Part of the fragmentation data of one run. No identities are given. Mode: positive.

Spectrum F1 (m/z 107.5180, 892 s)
84.016;51
86.006;100
92.861;10
93.020;96
95.011;46
96.010;47
97.955;11
98.016;16
102.024;15
102.887;21
104.017;8
105.034;29

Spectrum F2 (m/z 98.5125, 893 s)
78.000;21
84.018;4
86.007;10
87.004;100
88.028;4
88.953;6
90.948;10
95.011;10
96.010;98
97.008;4

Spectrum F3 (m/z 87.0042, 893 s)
75.009;37
77.003;25
84.016;100
85.072;11

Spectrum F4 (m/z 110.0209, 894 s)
77.997;8
86.007;13
87.004;100
96.009;83
98.014;6
99.013;32
99.947;5
105.015;9
106.016;3

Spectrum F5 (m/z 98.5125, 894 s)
77.999;5
86.008;3
87.004;100
88.003;4
90.948;6
95.011;7
96.009;98
97.009;7

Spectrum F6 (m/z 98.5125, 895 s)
77.997;6
86.007;5
87.004;78
90.947;10
95.012;10
95.989;4
96.010;100
97.010;4

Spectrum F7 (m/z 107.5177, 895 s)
84.015;88
86.005;100
87.003;66
93.021;99
95.014;72
102.027;20
105.032;20

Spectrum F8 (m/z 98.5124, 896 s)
77.997;8
86.007;5
87.004;93
87.998;3
90.948;5
96.010;100
97.000;3

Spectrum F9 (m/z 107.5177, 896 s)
75.012;7
77.003;8
84.017;10
86.006;32
93.020;100
94.012;9
95.012;14
96.008;25
97.951;4
104.015;7
105.028;18

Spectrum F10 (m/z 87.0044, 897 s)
77.998;4
82.983;2
84.959;6
87.004;100

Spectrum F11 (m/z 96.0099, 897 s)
78.001;6
86.008;10
87.004;100
88.010;3
88.954;5
90.949;8
96.009;50

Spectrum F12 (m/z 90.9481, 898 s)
78.001;7
87.004;100
87.100;4
90.948;22

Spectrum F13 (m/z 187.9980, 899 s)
84.962;30
90.947;25
98.975;21
102.970;22
104.058;11
117.982;14
119.953;24
119.969;23
120.969;11
127.981;12
128.952;14
131.975;21
134.980;14
135.942;19
136.954;43
141.010;11
143.001;14
146.964;19
147.090;13
149.978;13
152.002;18
152.970;13
155.959;16
159.008;14
159.969;15
162.976;16
162.992;12
163.022;14
163.943;38
164.985;100
166.985;23
167.978;17
170.100;11
175.989;16
181.953;75
182.971;12

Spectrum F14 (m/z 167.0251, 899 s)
83.941;4
84.960;100
90.949;7
96.079;6
102.969;15
107.062;6
110.964;6
113.965;14
114.946;4
116.965;4
120.085;12
120.967;7
124.087;7
124.978;6
125.084;6
125.869;4
125.989;13
126.974;14
128.952;6
132.957;6
142.967;5
142.980;7
143.865;8
143.982;5
144.000;21
144.987;21
149.010;5
151.088;6
162.007;7
162.964;6
163.974;8
164.987;6
165.103;6

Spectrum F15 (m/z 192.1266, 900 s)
74.936;7
81.057;8
90.903;10
98.977;6
100.943;16
105.043;7
105.970;7
107.049;10
108.915;6
111.080;7
116.964;10
125.964;6
131.004;14
131.978;8
132.982;10
134.976;17
136.049;6
142.105;8
146.973;20
148.955;9
148.992;32
149.959;9
151.977;9
152.969;8
157.010;6
159.999;9
164.987;100
167.023;6
167.952;6
168.027;8
168.950;9
170.916;6
173.986;6
174.981;7
177.008;6
182.995;9

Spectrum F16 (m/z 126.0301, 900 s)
78.035;10
79.020;3
80.048;18
82.065;4
83.967;6
84.042;10
84.938;10
84.959;30
86.945;4
93.023;7
93.954;3
96.044;3
102.017;5
102.969;3
103.955;5
113.018;5
114.969;3
115.027;3
115.968;4
116.973;14
117.024;4
118.908;3
122.019;9
123.968;4
124.040;100
124.088;26

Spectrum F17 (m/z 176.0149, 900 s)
84.936;31
84.963;59
91.055;31
92.899;50
98.972;25
99.956;25
104.069;28
111.986;33
112.030;37
114.083;33
118.925;35
119.055;28
125.014;32
126.967;28
131.002;72
132.068;35
133.929;67
133.967;32
135.950;46
136.955;32
138.979;38
140.977;30
149.015;63
150.019;27
150.958;37
151.937;61
153.062;25
155.975;87
158.965;55
160.992;71
162.988;31
163.944;35
163.983;32
167.025;100
173.986;75
174.082;30

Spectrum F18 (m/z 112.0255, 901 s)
87.005;100
88.005;6
90.948;9
93.020;4
96.010;37
97.009;13
99.015;13
99.948;15
100.945;6
105.016;5
106.017;5
107.015;3

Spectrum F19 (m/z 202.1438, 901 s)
74.953;8
85.098;7
91.054;7
97.967;10
111.985;8
113.961;9
114.972;9
115.957;8
116.989;16
118.942;8
122.109;8
128.952;29
130.978;7
131.977;34
133.106;9
134.998;12
135.941;14
136.956;14
142.972;16
149.130;7
153.961;14
158.964;70
159.946;19
160.968;22
173.874;16
176.970;32
177.955;78
178.115;10
178.974;14
182.935;7
182.992;8
185.013;10
187.986;9
190.999;9
195.968;100
199.934;8

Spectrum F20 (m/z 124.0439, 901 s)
78.033;13
80.029;8
80.050;23
80.932;4
81.032;15
84.959;27
89.963;12
90.948;18
97.050;7
99.950;27
100.949;6
102.035;10
102.973;9
105.072;7
107.941;7
108.949;7
110.976;5
112.936;5
113.968;6
115.946;22
117.960;9
118.965;5
120.962;15
124.041;100

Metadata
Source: Mus musculus
MS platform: maXis
Preparation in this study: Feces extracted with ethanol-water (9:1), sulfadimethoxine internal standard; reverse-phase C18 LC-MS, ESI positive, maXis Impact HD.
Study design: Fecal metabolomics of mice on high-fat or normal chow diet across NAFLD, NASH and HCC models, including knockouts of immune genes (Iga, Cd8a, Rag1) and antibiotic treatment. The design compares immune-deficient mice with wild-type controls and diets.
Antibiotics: none
Method: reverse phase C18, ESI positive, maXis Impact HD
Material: feces
Health: obese, CD8KO
Genotype: Cd8a knockout
Extract: ethanol-water (9:1)
Treatment: high-fat diet
Strain: C57Bl/6
Time: 6 months
Data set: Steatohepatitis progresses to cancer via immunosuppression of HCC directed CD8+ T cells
